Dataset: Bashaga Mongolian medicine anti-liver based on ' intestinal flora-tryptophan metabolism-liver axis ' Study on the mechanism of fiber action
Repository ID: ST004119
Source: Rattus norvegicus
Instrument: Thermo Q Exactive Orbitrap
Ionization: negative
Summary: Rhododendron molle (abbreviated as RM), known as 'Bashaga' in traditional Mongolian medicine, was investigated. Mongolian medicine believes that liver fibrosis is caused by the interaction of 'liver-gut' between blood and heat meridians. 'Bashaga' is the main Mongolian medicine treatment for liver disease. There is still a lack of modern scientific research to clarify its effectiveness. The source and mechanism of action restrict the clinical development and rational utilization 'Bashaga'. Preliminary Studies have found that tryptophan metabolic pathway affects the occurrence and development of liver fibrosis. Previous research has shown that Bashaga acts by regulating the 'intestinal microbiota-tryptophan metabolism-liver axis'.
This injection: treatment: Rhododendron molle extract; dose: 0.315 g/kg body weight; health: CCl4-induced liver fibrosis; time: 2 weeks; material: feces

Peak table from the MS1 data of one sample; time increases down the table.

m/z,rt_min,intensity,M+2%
330.166,2.88,5.7e4,-
261.098,2.88,5.3e4,-
244.028,2.88,5.2e4,-
241.083,2.92,4.3e5,-
847.271,2.92,3.2e5,-
138.019,2.92,2.5e5,-
233.012,2.92,2.0e5,-
279.054,2.92,1.7e5,-
287.089,2.92,1.6e5,-
298.060,2.92,1.5e5,-
235.118,2.92,1.4e5,-
288.055,2.92,1.4e5,-
225.007,2.92,1.3e5,-
221.049,2.92,1.1e5,-
219.087,2.92,1.1e5,-
215.140,2.92,9.7e4,-
217.071,2.92,9.0e4,-
228.051,2.92,8.7e4,-
286.003,2.92,8.5e4,-
253.083,2.92,7.7e4,-
306.065,2.92,7.6e4,-
245.066,2.92,7.1e4,-
239.067,2.92,6.2e4,-
279.145,2.92,6.0e4,-
155.034,2.92,5.9e4,-
279.135,2.92,5.5e4,-
311.089,2.92,4.8e4,-
290.124,2.92,4.6e4,-
272.971,2.92,3.6e4,-
246.098,2.95,3.4e5,-
295.086,2.95,2.5e5,-
270.048,2.95,2.0e5,-
244.119,2.95,1.7e5,-
188.092,2.95,1.7e5,-
334.141,2.95,1.7e5,-
271.094,2.95,1.7e5,-
242.067,2.95,1.6e5,-
171.065,2.95,1.5e5,-
244.082,2.95,1.4e5,-
217.017,2.95,1.4e5,-
243.051,2.95,1.4e5,-
231.033,2.95,1.3e5,-
281.070,2.95,1.3e5,-
255.099,2.95,1.2e5,-
225.088,2.95,1.2e5,-
223.064,2.95,1.1e5,-
305.034,2.95,1.0e5,-
301.997,2.95,1.0e5,-
211.072,2.95,9.3e4,-
218.012,2.95,9.3e4,-
178.050,2.95,9.3e4,-
309.110,2.95,8.9e4,-
253.075,2.95,8.8e4,-
175.060,2.95,8.6e4,-
329.136,2.95,8.1e4,-
199.061,2.95,7.6e4,-
282.110,2.95,7.5e4,-
284.078,2.95,6.3e4,-
401.102,2.95,5.8e4,-
179.038,2.95,5.7e4,-
334.060,2.95,5.4e4,-
201.040,2.95,5.2e4,-
291.109,2.95,4.6e4,-
164.071,2.99,4.8e5,-
230.960,2.99,4.3e5,-
232.028,2.99,3.9e5,-
215.002,2.99,3.7e5,-
258.098,2.99,2.8e5,-
230.103,2.99,2.4e5,-
269.114,2.99,2.0e5,-
284.060,2.99,2.0e5,-
251.059,2.99,1.9e5,-
307.176,2.99,1.9e5,-
161.081,2.99,1.7e5,-
193.017,2.99,1.5e5,-
226.072,2.99,1.3e5,-
113.023,2.99,1.2e5,-
213.957,2.99,1.2e5,-
289.050,2.99,1.1e5,-
222.040,2.99,1.0e5,-
168.066,2.99,9.6e4,-
205.108,2.99,9.5e4,-
256.083,2.99,9.3e4,-
143.034,2.99,8.8e4,-
244.130,2.99,8.6e4,-
217.119,2.99,8.5e4,-
255.992,2.99,8.4e4,-
270.098,2.99,7.9e4,-
286.093,2.99,7.6e4,-
353.136,2.99,7.1e4,-
297.109,2.99,7.0e4,-
365.091,2.99,6.7e4,-
263.078,2.99,6.6e4,-
377.056,2.99,4.9e4,-
259.083,2.99,4.8e4,-
275.114,3.02,5.1e5,-
305.161,3.02,5.1e5,-
173.045,3.02,2.4e5,-
273.098,3.02,2.1e5,-
299.081,3.02,2.0e5,-
277.129,3.02,2.0e5,-
323.081,3.02,1.7e5,-
201.124,3.02,1.5e5,-
187.108,3.02,1.4e5,-
158.081,3.02,1.4e5,-
200.092,3.02,1.4e5,-
231.135,3.02,1.2e5,-
258.146,3.02,1.2e5,-
312.120,3.02,1.1e5,-
229.083,3.02,1.1e5,-
308.080,3.02,1.1e5,-
213.087,3.02,1.1e5,-
255.054,3.02,1.0e5,-
317.124,3.02,9.4e4,-
263.150,3.02,9.2e4,-
333.029,3.02,8.1e4,-
314.125,3.02,7.4e4,-
367.106,3.02,5.5e4,-
273.055,3.02,4.6e4,-
169.050,3.02,4.2e4,-
405.086,3.02,4.1e4,-
310.094,3.02,3.9e4,-
219.123,3.06,4.1e5,-
269.151,3.06,3.8e5,-
273.134,3.06,3.5e5,-
253.119,3.06,3.2e5,-
321.065,3.06,1.3e5,-
187.097,3.06,1.3e5,-
227.140,3.06,1.0e5,-
325.096,3.06,1.0e5,-
249.044,3.06,1.0e5,-
228.087,3.06,9.2e4,-
260.114,3.06,9.1e4,-
302.172,3.06,8.6e4,-
191.038,3.06,8.3e4,-
363.076,3.06,8.2e4,-
202.108,3.06,7.7e4,-
268.083,3.06,7.2e4,-
193.053,3.06,4.4e4,-
204.030,3.09,3.7e5,-
176.034,3.09,2.5e5,-
215.038,3.09,1.8e5,-
265.075,3.09,1.6e5,-
214.108,3.09,1.5e5,-
293.151,3.09,1.2e5,-
319.140,3.09,1.1e5,-
269.078,3.09,1.0e5,-
262.087,3.09,1.0e5,-
148.039,3.09,1.0e5,-
317.034,3.09,1.0e5,-
193.098,3.09,9.9e4,-
240.051,3.09,9.2e4,-
159.031,3.09,8.6e4,-
338.089,3.09,5.3e4,-
252.088,3.09,3.8e4,-
267.091,3.13,4.2e5,-
303.156,3.13,3.3e5,-
305.971,3.13,3.1e5,-
228.033,3.13,2.7e5,-
259.130,3.13,2.5e5,-
229.155,3.13,2.3e5,-
201.022,3.13,2.2e5,-
205.061,3.13,2.2e5,-
293.070,3.13,2.2e5,-
361.096,3.13,2.1e5,-
247.118,3.13,1.9e5,-
301.094,3.13,1.7e5,-
397.223,3.13,1.5e5,-
395.171,3.13,1.3e5,-
365.137,3.13,1.3e5,-
499.128,3.13,1.1e5,-
319.049,3.13,1.0e5,-
333.065,3.13,9.7e4,-
150.055,3.13,8.1e4,-
287.059,3.13,7.3e4,-
284.114,3.13,6.9e4,-
166.050,3.13,6.7e4,-
285.145,3.13,6.1e4,-
246.044,3.13,5.9e4,-
290.071,3.13,5.6e4,-
261.007,3.13,5.4e4,-
212.092,3.13,5.3e4,-
122.060,3.13,4.8e4,-
371.137,3.13,4.7e4,-
231.087,3.17,4.9e5,-
323.161,3.17,3.2e5,-
124.039,3.17,2.6e5,-
297.066,3.17,2.6e5,-
254.067,3.17,2.2e5,-
259.028,3.17,1.9e5,-
198.077,3.17,1.9e5,-
289.039,3.17,1.5e5,-
179.034,3.17,1.5e5,-
282.044,3.17,1.3e5,-
245.103,3.17,1.3e5,-
135.894,3.17,1.2e5,-
283.094,3.17,1.1e5,-
210.040,3.17,1.1e5,-
215.049,3.17,1.1e5,-
311.125,3.17,1.0e5,-
519.144,3.17,1.0e5,-
229.071,3.17,9.7e4,-
140.071,3.17,8.2e4,-
224.056,3.17,7.7e4,-
112.039,3.17,6.1e4,-
289.129,3.17,6.0e4,-
335.126,3.17,5.1e4,-
349.187,3.17,5.1e4,-
113.925,3.17,4.9e4,-
313.093,3.17,4.5e4,-
123.044,3.17,4.5e4,-
239.103,3.20,5.1e5,-
276.099,3.20,5.0e5,-
241.072,3.20,4.0e5,-
321.101,3.20,3.8e5,-
145.050,3.20,3.5e5,-
175.097,3.20,3.5e5,-
341.062,3.20,3.3e5,-
273.044,3.20,3.3e5,-
187.060,3.20,3.2e5,-
311.169,3.20,2.6e5,-
305.070,3.20,2.6e5,-
216.087,3.20,2.3e5,-
383.092,3.20,2.3e5,-
295.097,3.20,2.1e5,-
232.119,3.20,1.5e5,-
349.096,3.20,1.5e5,-
323.117,3.20,1.4e5,-
379.141,3.20,1.1e5,-
295.166,3.20,1.0e5,-
243.062,3.20,1.0e5,-
443.228,3.20,1.0e5,-
337.041,3.20,9.4e4,-
293.115,3.20,9.1e4,-
258.044,3.20,8.4e4,-
285.098,3.20,8.3e4,-
284.083,3.20,8.2e4,-
327.111,3.20,8.0e4,-
347.081,3.20,7.8e4,-
325.185,3.20,7.4e4,-
374.124,3.20,6.8e4,-
361.161,3.20,6.7e4,-
330.065,3.20,6.6e4,-
391.106,3.20,6.1e4,-
243.899,3.20,6.1e4,-
347.171,3.20,5.8e4,-
275.060,3.20,5.7e4,-
377.992,3.20,5.7e4,-
286.130,3.20,5.0e4,-
350.089,3.20,5.0e4,-
245.049,3.20,4.7e4,-
203.092,3.24,5.1e5,-
409.111,3.24,2.6e5,-
287.096,3.24,2.5e5,-
303.110,3.24,2.0e5,-
335.117,3.24,1.9e5,-
289.112,3.24,1.8e5,-
471.133,3.24,1.8e5,-
348.122,3.24,1.5e5,-
332.078,3.24,1.5e5,-
277.075,3.24,1.2e5,-
293.179,3.24,9.2e4,-
335.081,3.24,8.7e4,-
389.091,3.24,7.2e4,-
393.122,3.24,6.6e4,-
295.130,3.24,6.5e4,-
261.124,3.24,5.0e4,-
499.310,3.24,4.8e4,-
385.107,3.24,4.8e4,-
272.114,3.24,4.7e4,-
181.050,3.27,2.7e5,-
222.077,3.27,2.0e5,-
392.121,3.27,1.5e5,-
301.129,3.31,3.9e5,-
281.107,3.31,3.5e5,-
297.098,3.31,2.5e5,-
271.119,3.31,2.4e5,-
409.281,3.31,2.1e5,-
472.277,3.31,1.9e5,-
279.091,3.31,1.8e5,-
425.103,3.31,1.7e5,-
257.068,3.31,1.4e5,-
243.171,3.31,1.2e5,-
273.125,3.31,1.2e5,-
353.127,3.31,9.8e4,-
455.287,3.31,8.2e4,-
296.114,3.31,6.9e4,-
345.065,3.31,6.5e4,-
242.103,3.31,6.2e4,-
169.086,3.31,4.8e4,-
257.103,3.34,5.1e5,-
305.106,3.34,4.7e5,-
271.047,3.34,4.5e5,-
455.102,3.34,4.5e5,-
136.891,3.34,4.0e5,-
261.134,3.34,3.3e5,-
333.101,3.34,3.3e5,-
176.034,3.34,3.2e5,-
363.159,3.34,2.9e5,-
235.064,3.34,2.9e5,-
329.161,3.34,2.7e5,-
461.185,3.34,2.4e5,-
539.170,3.34,2.4e5,-
189.112,3.34,2.1e5,-
481.299,3.34,2.0e5,-
289.075,3.34,1.8e5,-
291.091,3.34,1.8e5,-
457.117,3.34,1.7e5,-
274.033,3.34,1.6e5,-
485.112,3.34,1.6e5,-
158.081,3.34,1.5e5,-
227.056,3.34,1.5e5,-
290.169,3.34,1.4e5,-
445.153,3.34,1.3e5,-
483.096,3.34,1.3e5,-
430.114,3.34,1.2e5,-
299.071,3.34,1.2e5,-
325.086,3.34,1.1e5,-
211.060,3.34,1.1e5,-
513.107,3.34,1.1e5,-
428.237,3.34,1.0e5,-
243.087,3.34,1.0e5,-
339.111,3.34,9.6e4,-
393.156,3.34,9.3e4,-
194.045,3.34,9.0e4,-
188.034,3.34,8.8e4,-
407.136,3.34,8.2e4,-
256.070,3.34,7.8e4,-
335.208,3.34,7.6e4,-
194.905,3.34,7.4e4,-
183.065,3.34,7.3e4,-
233.049,3.34,6.7e4,-
287.113,3.34,6.3e4,-
287.104,3.34,6.3e4,-
345.155,3.34,5.4e4,-
226.059,3.34,5.3e4,-
333.156,3.34,5.2e4,-
359.080,3.38,5.3e5,-
379.176,3.38,5.3e5,-
201.076,3.38,4.2e5,-
467.065,3.38,3.4e5,-
365.127,3.38,2.9e5,-
197.045,3.38,2.3e5,-
271.082,3.38,2.2e5,-
243.081,3.38,2.1e5,-
373.177,3.38,2.0e5,-
262.072,3.38,1.8e5,-
501.143,3.38,1.7e5,-
417.158,3.38,1.4e5,-
397.187,3.38,1.4e5,-
545.333,3.38,1.2e5,-
199.097,3.38,9.9e4,-
237.088,3.38,8.5e4,-
451.255,3.38,6.5e4,-
315.109,3.38,5.7e4,-
269.103,3.42,5.4e5,-
255.087,3.42,2.2e5,-
470.260,3.42,1.2e5,-
233.139,3.42,1.2e5,-
220.061,3.45,4.8e5,-
159.065,3.45,3.9e5,-
211.024,3.45,1.8e5,-
361.141,3.45,1.4e5,-
303.606,3.45,8.4e4,-
294.098,3.45,7.9e4,-
241.071,3.49,2.4e5,-
109.039,3.49,1.3e5,-
106.040,3.49,9.8e4,-
343.049,3.52,4.9e5,-
265.105,3.52,4.8e5,-
467.101,3.52,4.6e5,-
253.108,3.52,4.6e5,-
276.018,3.52,4.6e5,-
635.271,3.52,4.2e5,-
295.122,3.52,3.8e5,-
275.059,3.52,3.6e5,-
665.282,3.52,3.5e5,-
299.113,3.52,3.2e5,-
423.075,3.52,3.0e5,-
377.218,3.52,2.9e5,-
343.085,3.52,2.9e5,-
353.197,3.52,2.3e5,-
382.231,3.52,2.2e5,-
449.145,3.52,2.1e5,-
329.069,3.52,2.1e5,-
419.229,3.52,1.7e5,-
151.075,3.52,1.7e5,-
461.148,3.52,1.6e5,-
313.129,3.52,1.6e5,-
215.128,3.52,1.5e5,-
515.325,3.52,1.4e5,-
355.143,3.52,1.4e5,-
213.076,3.52,1.4e5,-
261.171,3.52,1.3e5,-
264.944,3.52,1.3e5,-
482.287,3.52,1.2e5,-
277.093,3.52,1.2e5,-
321.146,3.52,1.2e5,-
346.104,3.52,1.1e5,-
252.087,3.52,1.1e5,-
